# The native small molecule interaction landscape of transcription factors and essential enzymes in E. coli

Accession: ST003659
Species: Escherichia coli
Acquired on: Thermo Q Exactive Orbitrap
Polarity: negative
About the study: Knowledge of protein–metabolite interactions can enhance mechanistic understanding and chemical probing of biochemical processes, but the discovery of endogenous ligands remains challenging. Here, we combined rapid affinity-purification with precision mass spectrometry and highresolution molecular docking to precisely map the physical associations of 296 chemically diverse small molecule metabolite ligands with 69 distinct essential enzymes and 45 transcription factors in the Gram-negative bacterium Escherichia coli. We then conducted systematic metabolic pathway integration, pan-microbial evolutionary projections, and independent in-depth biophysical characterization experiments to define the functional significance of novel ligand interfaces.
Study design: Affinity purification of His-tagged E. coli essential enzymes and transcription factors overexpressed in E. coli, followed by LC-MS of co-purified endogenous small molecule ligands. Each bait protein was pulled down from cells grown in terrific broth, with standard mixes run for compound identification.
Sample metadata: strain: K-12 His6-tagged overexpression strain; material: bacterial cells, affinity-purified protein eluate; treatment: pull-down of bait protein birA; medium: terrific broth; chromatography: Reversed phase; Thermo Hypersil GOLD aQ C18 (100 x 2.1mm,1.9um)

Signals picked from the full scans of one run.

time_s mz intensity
68 652.788 2.4e6
68 362.891 2.3e6
68 559.813 2.2e6
68 402.883 1.6e6
68 166.956 1.6e6
68 579.809 1.3e6
68 144.974 1.1e6
68 230.947 9.5e5
68 204.970 9.0e5
68 508.848 8.6e5
68 401.369 7.2e5
68 789.403 6.4e5
68 526.827 5.7e5
68 376.906 5.5e5
68 666.280 5.0e5
68 484.849 4.8e5
68 633.293 4.7e5
68 641.775 4.5e5
68 686.275 4.1e5
68 601.805 3.6e5
68 683.439 3.5e5
68 749.761 3.1e5
68 707.768 2.9e5
68 271.949 2.9e5
68 898.204 2.5e5
68 1049.984 2.4e5
68 825.059 2.4e5
68 853.703 2.3e5
68 966.670 2.0e5
68 674.797 1.9e5
68 381.879 1.9e5
68 408.883 1.8e5
68 643.796 1.8e5
68 931.022 1.7e5
68 621.814 1.7e5
68 906.685 1.6e5
68 580.311 1.5e5
68 800.765 1.4e5
68 196.966 1.3e5
68 811.733 1.3e5
68 926.682 1.3e5
68 857.376 1.3e5
69 400.867 1.7e7
69 256.926 2.0e6
69 184.967 1.9e6
69 368.383 5.8e5
69 314.899 5.2e5
69 348.387 4.4e5
69 692.781 4.2e5
69 272.921 3.7e5
69 560.315 3.1e5
69 449.843 3.1e5
69 343.896 2.4e5
69 588.793 2.3e5
69 608.788 2.2e5
69 244.962 2.1e5
69 211.952 1.7e5
69 917.698 1.7e5
69 1004.168 1.6e5
69 336.912 1.5e5
69 119.052 1.4e5
70 228.931 1.6e7
70 162.959 1.5e7
70 334.896 1.5e7
70 268.924 8.6e6
70 440.860 6.3e6
70 367.881 6.1e6
70 294.903 5.5e6
70 122.966 4.5e6
70 347.885 4.4e6
70 188.938 4.0e6
70 206.949 1.6e6
70 140.977 1.6e6
70 480.852 1.3e6
70 453.849 9.5e5
70 396.861 4.8e5
70 387.878 3.3e5
70 555.806 3.3e5
70 670.754 3.1e5
70 694.756 2.9e5
70 277.924 2.6e5
70 354.892 2.5e5
70 389.876 1.8e5
70 246.942 1.6e5
70 780.761 1.5e5
71 312.914 1.6e6
71 436.844 3.5e5
71 482.829 2.0e5
71 171.959 2.0e5
71 237.931 1.5e5
72 376.864 3.4e5
72 429.846 2.3e5
74 202.952 1.1e6
74 370.872 3.8e5
74 304.901 2.3e5
74 335.397 1.6e5
74 323.882 1.6e5
74 125.899 1.5e5
74 135.893 1.3e5
75 134.893 1.1e6
75 149.008 1.5e5
77 165.040 6.8e5
89 200.092 2.1e5
89 177.076 1.8e5
89 231.087 1.7e5
89 214.108 1.4e5
89 178.902 1.4e5
202 198.040 2.8e5
207 168.029 1.6e5
209 126.091 2.1e5
212 170.081 5.1e5
213 277.129 3.0e5
215 152.034 4.1e5
222 228.123 3.4e5
232 335.171 1.4e5
243 184.097 5.9e5
243 140.107 2.0e5
253 243.160 1.9e5
280 228.160 1.3e5
289 193.099 1.9e5
291 232.924 1.4e5
310 170.978 2.8e5
310 133.013 1.9e5
312 242.176 1.4e6
319 216.853 3.7e5
319 196.902 2.6e5
324 130.050 2.8e5
324 133.068 2.4e5
332 311.186 1.4e5
332 179.074 1.2e5
347 159.083 6.6e5
347 162.959 1.4e5
352 228.931 1.3e5
360 167.052 1.7e5
365 157.122 1.5e6
368 172.957 1.2e6
368 160.060 1.3e5
369 154.946 6.4e5
369 230.985 1.4e5
374 152.967 2.1e5
378 116.927 1.1e7
378 194.905 5.9e6
378 117.927 1.3e6
378 272.883 1.1e6
378 195.905 9.8e5
378 118.926 3.6e5
378 192.910 3.0e5
378 114.933 2.9e5
378 273.883 2.2e5
378 294.831 2.1e5
378 217.853 1.5e5
378 350.860 1.4e5
379 216.853 6.6e5
380 227.165 2.3e5
389 293.176 8.9e5
390 171.138 8.0e5
390 234.872 6.2e5
390 309.170 1.7e5
391 238.869 7.9e5
391 237.871 7.1e5
391 239.871 4.2e5
396 221.121 3.7e5
397 240.870 1.1e6
397 242.872 4.4e5
397 236.870 4.3e5
402 185.154 2.3e5
402 313.238 1.6e5
406 221.121 1.9e6
409 447.134 1.8e5
411 199.169 1.9e6
411 193.071 1.1e6
412 165.040 1.3e6
412 318.207 7.8e5
412 166.039 1.3e5
414 279.917 4.9e5
414 270.207 2.2e5
415 444.972 1.5e5
415 350.896 1.3e5
416 412.966 1.8e5
416 277.144 1.5e5
416 368.976 1.3e5
417 164.894 3.8e5
419 156.894 5.6e5
419 148.076 1.7e5
420 213.185 4.8e5
420 161.893 3.6e5
420 299.259 1.9e5
421 121.065 5.1e5
421 355.285 1.3e5
422 162.892 9.2e5
422 494.969 1.4e5
425 158.892 3.4e5
425 135.893 2.7e5
425 161.912 2.6e5
425 125.899 1.5e5
425 339.290 1.3e5
425 163.075 1.3e5
426 160.892 6.1e5
426 159.893 6.0e5
428 227.201 9.5e6
